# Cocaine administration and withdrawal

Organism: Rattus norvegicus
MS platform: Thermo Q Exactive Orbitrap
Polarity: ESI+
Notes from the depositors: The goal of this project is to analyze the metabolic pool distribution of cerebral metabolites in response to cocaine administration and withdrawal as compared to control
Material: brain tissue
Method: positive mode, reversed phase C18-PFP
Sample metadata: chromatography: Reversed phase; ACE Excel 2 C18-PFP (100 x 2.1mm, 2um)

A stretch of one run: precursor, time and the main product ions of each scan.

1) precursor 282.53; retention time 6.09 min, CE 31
{"ions": [[152.44,114],[153.13,772],[181.09,121],[196.15,117],[211.20,92],[223.10,187],[226.12,88],[236.13,96],[237.05,234],[239.13,153],[247.18,147],[250.06,392],[251.07,383],[263.33,133],[264.16,291],[265.08,999],[265.99,90],[267.03,120]]}

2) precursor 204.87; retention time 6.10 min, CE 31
{"ions": [[126.09,66],[145.15,56],[149.12,47],[154.17,50],[158.09,54],[159.03,56],[160.00,87],[160.98,918],[169.30,101],[170.05,255],[171.99,97],[172.94,94],[176.33,38],[177.11,44],[178.93,188],[186.04,512],[187.06,999],[188.03,50]]}

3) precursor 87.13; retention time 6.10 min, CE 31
{"ions": [[55.19,999],[57.18,100],[59.26,14],[69.18,531],[87.22,13]]}

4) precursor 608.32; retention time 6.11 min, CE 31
{"ions": [[323.37,46],[541.45,13],[557.03,13],[558.00,19],[558.82,15],[559.56,89],[561.31,19],[562.74,32],[573.52,33],[574.79,23],[575.56,27],[576.58,10],[580.61,12],[589.43,157],[590.43,395],[591.25,999]]}

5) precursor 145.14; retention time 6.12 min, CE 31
{"ions": [[85.11,999],[86.16,60],[99.15,16],[101.08,47],[103.18,48],[127.06,442]]}

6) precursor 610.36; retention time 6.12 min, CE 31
{"ions": [[311.27,30],[323.26,33],[324.34,41],[325.33,34],[339.32,43],[353.40,17],[355.01,47],[559.66,19],[560.48,48],[561.39,35],[573.71,17],[574.44,62],[575.48,43],[577.25,49],[590.62,29],[591.70,470],[592.32,999],[593.24,348]]}

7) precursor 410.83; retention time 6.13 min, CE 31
{"ions": [[153.11,249],[154.06,273],[319.88,234],[347.35,391],[348.18,240],[349.20,650],[350.15,999],[351.17,859],[365.16,471],[366.19,348],[367.26,396],[368.35,254],[377.27,399],[379.19,877],[391.29,372],[392.30,600],[393.32,836],[394.35,230]]}

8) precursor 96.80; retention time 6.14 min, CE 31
{"ions": [[55.21,999],[68.07,40],[69.01,277],[79.14,613],[97.12,197]]}

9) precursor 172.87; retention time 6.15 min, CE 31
{"ions": [[140.98,999],[158.86,14]]}

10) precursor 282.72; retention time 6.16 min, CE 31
{"ions": [[153.13,321],[181.35,80],[223.04,89],[225.01,98],[226.23,81],[236.29,89],[237.03,214],[239.08,113],[247.19,222],[249.96,297],[251.04,700],[253.00,90],[253.97,79],[255.06,142],[264.31,410],[265.13,999],[266.21,127],[267.02,169]]}

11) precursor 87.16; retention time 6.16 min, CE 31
{"ions": [[55.18,999],[57.16,98],[59.09,11],[69.12,551],[87.20,23]]}

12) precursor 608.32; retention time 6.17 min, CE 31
{"ions": [[311.36,32],[337.35,43],[546.72,11],[557.37,22],[558.67,50],[559.43,90],[562.99,10],[573.45,117],[574.56,13],[575.19,28],[576.39,17],[577.35,17],[588.61,15],[589.46,123],[590.40,330],[591.20,999],[598.14,12]]}

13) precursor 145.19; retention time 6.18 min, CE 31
{"ions": [[85.11,999],[86.10,64],[99.15,16],[101.04,34],[103.08,49],[127.04,459]]}

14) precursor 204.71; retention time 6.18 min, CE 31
{"ions": [[60.07,43],[84.21,42],[126.16,42],[145.21,42],[149.13,34],[159.03,36],[160.14,77],[160.96,683],[168.30,30],[169.05,131],[170.11,217],[172.02,102],[173.06,91],[176.03,30],[179.03,176],[186.05,916],[187.07,999],[188.06,41]]}

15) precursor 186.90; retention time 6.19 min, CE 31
{"ions": [[98.95,77],[111.15,125],[123.20,66],[126.05,141],[127.13,165],[129.09,459],[140.16,90],[141.07,98],[143.10,200],[144.08,93],[151.04,82],[154.16,224],[155.12,796],[158.07,70],[159.19,125],[168.06,445],[169.01,999],[170.08,287]]}

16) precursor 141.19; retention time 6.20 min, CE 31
{"ions": [[58.16,38],[82.14,11],[84.08,538],[85.11,154],[94.96,12],[96.97,130],[98.14,10],[109.02,999],[110.03,10],[121.10,13],[122.13,11],[123.10,29],[124.12,12],[127.09,219],[141.03,56]]}

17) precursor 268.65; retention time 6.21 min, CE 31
{"ions": [[181.26,142],[181.95,212],[195.20,184],[209.11,176],[219.19,143],[222.03,287],[223.12,659],[224.91,587],[225.98,184],[233.17,210],[236.00,672],[237.07,958],[239.00,161],[240.00,153],[241.06,274],[250.12,715],[251.17,999],[252.14,172]]}

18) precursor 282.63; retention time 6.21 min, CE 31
{"ions": [[152.15,72],[153.05,999],[170.92,65],[211.01,83],[219.06,63],[223.10,78],[227.12,77],[236.99,177],[238.22,93],[239.12,107],[247.29,133],[250.04,217],[251.12,423],[255.17,85],[264.40,385],[265.16,643],[266.25,78],[268.82,71]]}

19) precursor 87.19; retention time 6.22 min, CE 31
{"ions": [[55.17,999],[57.17,89],[59.16,15],[69.14,514],[87.13,26]]}

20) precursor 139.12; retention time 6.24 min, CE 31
{"ions": [[107.03,682],[121.06,999],[125.10,125],[139.02,120]]}

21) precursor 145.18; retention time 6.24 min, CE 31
{"ions": [[85.12,999],[86.13,63],[99.09,17],[101.05,23],[103.16,48],[127.09,430]]}

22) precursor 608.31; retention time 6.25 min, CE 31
{"ions": [[551.01,15],[557.20,14],[558.22,28],[559.36,147],[573.49,34],[574.65,28],[575.35,26],[576.33,19],[588.52,29],[589.28,85],[590.53,394],[591.27,999]]}

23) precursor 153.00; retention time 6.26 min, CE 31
{"ions": [[107.06,32],[121.03,999],[125.11,19],[134.98,101],[136.10,21],[139.07,197]]}

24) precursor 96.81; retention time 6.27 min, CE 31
{"ions": [[55.19,363],[68.22,105],[69.20,999],[78.92,355],[97.12,58]]}

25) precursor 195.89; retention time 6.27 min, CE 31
{"ions": [[137.19,16],[149.08,11],[151.11,29],[153.07,10],[154.08,45],[163.92,999],[165.02,15],[167.07,25],[168.10,11],[177.02,30],[178.07,53],[179.08,15],[181.82,19]]}

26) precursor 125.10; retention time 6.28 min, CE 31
{"ions": [[93.10,72],[107.19,999],[125.08,61]]}

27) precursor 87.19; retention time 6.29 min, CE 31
{"ions": [[55.09,503],[57.21,50],[59.15,24],[69.12,999],[87.00,15]]}

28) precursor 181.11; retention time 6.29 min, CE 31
{"ions": [[132.32,46],[133.15,492],[134.15,785],[135.11,178],[138.14,16],[148.96,999],[151.01,16],[152.09,40],[153.08,16],[161.09,17],[162.10,84],[163.06,93],[164.07,21],[166.92,13]]}

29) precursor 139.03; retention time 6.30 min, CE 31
{"ions": [[93.04,12],[95.14,10],[107.04,557],[121.08,999],[125.01,107],[138.99,104]]}

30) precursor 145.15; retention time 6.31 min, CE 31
{"ions": [[85.10,501],[86.19,30],[99.05,213],[103.22,22],[127.05,999]]}
